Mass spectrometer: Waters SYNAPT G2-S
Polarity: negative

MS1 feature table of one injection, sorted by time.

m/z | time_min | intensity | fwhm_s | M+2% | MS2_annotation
149.060 | 3.41 | 2.6e3 | 20 | - |
445.181 | 3.41 | 1.5e3 | 25 | - |
255.133 | 3.47 | 8.7e3 | 15 | - |
399.159 | 3.47 | 2.5e3 | 15 | - |
453.168 | 3.47 | 1.9e3 | 23 | - |
197.081 | 3.54 | 6.7e4 | 13 | - | C10H13O4-
219.062 | 3.54 | 4.6e4 | 13 | - |
153.092 | 3.54 | 1.7e4 | 13 | - |
135.045 | 3.54 | 6.9e3 | 16 | - |
287.049 | 3.54 | 4.0e3 | 23 | - |
495.214 | 3.54 | 3.5e3 | 20 | - |
141.092 | 3.54 | 3.0e3 | 28 | - |
258.132 | 3.54 | 2.7e3 | 32 | - |
201.112 | 3.54 | 2.6e3 | 33 | - |
164.071 | 3.54 | 2.4e3 | 37 | - |
425.175 | 3.54 | 2.3e3 | 32 | - |
185.081 | 3.54 | 2.3e3 | 20 | - |
385.145 | 3.54 | 2.2e3 | 16 | - |
179.071 | 3.54 | 1.6e3 | 28 | - |
269.148 | 3.60 | 1.1e4 | 23 | - |
131.037 | 3.60 | 1.6e3 | 16 | - |
257.148 | 3.68 | 1.3e5 | 21 | - |
321.151 | 3.68 | 1.5e4 | 25 | - |
243.121 | 3.68 | 1.4e4 | 16 | - |
265.103 | 3.68 | 5.6e3 | 16 | - |
207.062 | 3.68 | 5.1e3 | 21 | - |
253.104 | 3.68 | 2.6e3 | 32 | - |
389.137 | 3.68 | 2.2e3 | 16 | - |
383.092 | 3.68 | 1.7e3 | 23 | - |
361.145 | 3.74 | 7.5e3 | 28 | - |
313.089 | 3.74 | 4.7e3 | 48 | - |
193.049 | 3.74 | 4.3e3 | 16 | - |
383.127 | 3.74 | 2.9e3 | 16 | - |
409.107 | 3.74 | 2.2e3 | 28 | - |
203.070 | 3.74 | 2.0e3 | 28 | - |
381.113 | 3.74 | 1.9e3 | 28 | - |
413.137 | 3.74 | 1.7e3 | 20 | - |
171.102 | 3.74 | 1.7e3 | 23 | - |
459.143 | 3.82 | 2.6e4 | 12 | - |
385.163 | 3.82 | 2.4e4 | 20 | - |
325.089 | 3.82 | 1.2e4 | 15 | - |
481.124 | 3.82 | 9.5e3 | 12 | - |
335.130 | 3.82 | 3.4e3 | 20 | - |
283.115 | 3.82 | 3.1e3 | 15 | - |
455.101 | 3.82 | 2.4e3 | 45 | - |
387.162 | 3.82 | 2.2e3 | 12 | - |
222.972 | 3.82 | 1.9e3 | 15 | - |
397.144 | 3.88 | 4.0e5 | 12 | - |
465.130 | 3.88 | 6.6e4 | 12 | 5 |
175.024 | 3.88 | 3.4e4 | 17 | - |
817.272 | 3.88 | 3.0e4 | 12 | - |
113.024 | 3.88 | 1.5e4 | 20 | - |
533.115 | 3.88 | 8.3e3 | 12 | - |
450.054 | 3.88 | 5.6e3 | 12 | - |
289.162 | 3.88 | 2.6e3 | 25 | - |
453.133 | 3.88 | 2.3e3 | 17 | - |
517.094 | 3.88 | 2.3e3 | 20 | - |
400.152 | 3.88 | 1.9e3 | 28 | - |
377.139 | 3.88 | 1.8e3 | 20 | - |
197.117 | 3.88 | 1.6e3 | 33 | - |
359.129 | 3.94 | 1.5e4 | 15 | - |
183.102 | 3.94 | 1.0e4 | 15 | - |
427.115 | 3.94 | 7.7e3 | 15 | - |
245.137 | 3.94 | 6.2e3 | 15 | - |
457.127 | 3.94 | 5.3e3 | 15 | - |
363.161 | 3.94 | 4.4e3 | 15 | - |
267.119 | 3.94 | 2.8e3 | 20 | - |
429.169 | 3.94 | 2.6e3 | 20 | - |
479.108 | 3.94 | 2.3e3 | 15 | - |
217.016 | 4.01 | 3.6e4 | 13 | - | C8H9O5S-
425.139 | 4.01 | 5.7e3 | 33 | - |
263.088 | 4.01 | 2.3e3 | 32 | - |
227.127 | 4.01 | 1.5e3 | 16 | - |
383.165 | 4.07 | 2.5e3 | 17 | - |
401.175 | 4.07 | 1.7e3 | 20 | - |
397.145 | 4.15 | 6.6e5 | 17 | 2 |
795.291 | 4.15 | 1.2e5 | 17 | - |
465.130 | 4.15 | 8.6e4 | 17 | 4 |
193.034 | 4.15 | 8.4e4 | 17 | - |
818.276 | 4.15 | 4.6e4 | 20 | - |
175.024 | 4.15 | 4.6e4 | 17 | - |
113.024 | 4.15 | 2.0e4 | 20 | - |
221.117 | 4.15 | 1.7e4 | 17 | - |
533.115 | 4.15 | 1.1e4 | 17 | - |
177.128 | 4.15 | 7.4e3 | 28 | - |
831.252 | 4.15 | 7.3e3 | 21 | - |
848.201 | 4.15 | 6.2e3 | 20 | - |
241.106 | 4.15 | 6.2e3 | 25 | - |
833.247 | 4.15 | 4.6e3 | 28 | - |
601.102 | 4.15 | 3.4e3 | 12 | - |
385.162 | 4.15 | 3.3e3 | 36 | - |
419.126 | 4.15 | 3.0e3 | 20 | - |
546.040 | 4.15 | 2.3e3 | 20 | - |
409.108 | 4.15 | 2.2e3 | 17 | - |
517.090 | 4.15 | 2.2e3 | 12 | - |
265.104 | 4.15 | 2.1e3 | 25 | - |
289.103 | 4.15 | 2.1e3 | 17 | - |
527.098 | 4.15 | 2.0e3 | 28 | - |
103.004 | 4.15 | 1.6e3 | 21 | - |
537.057 | 4.15 | 1.6e3 | 36 | - |
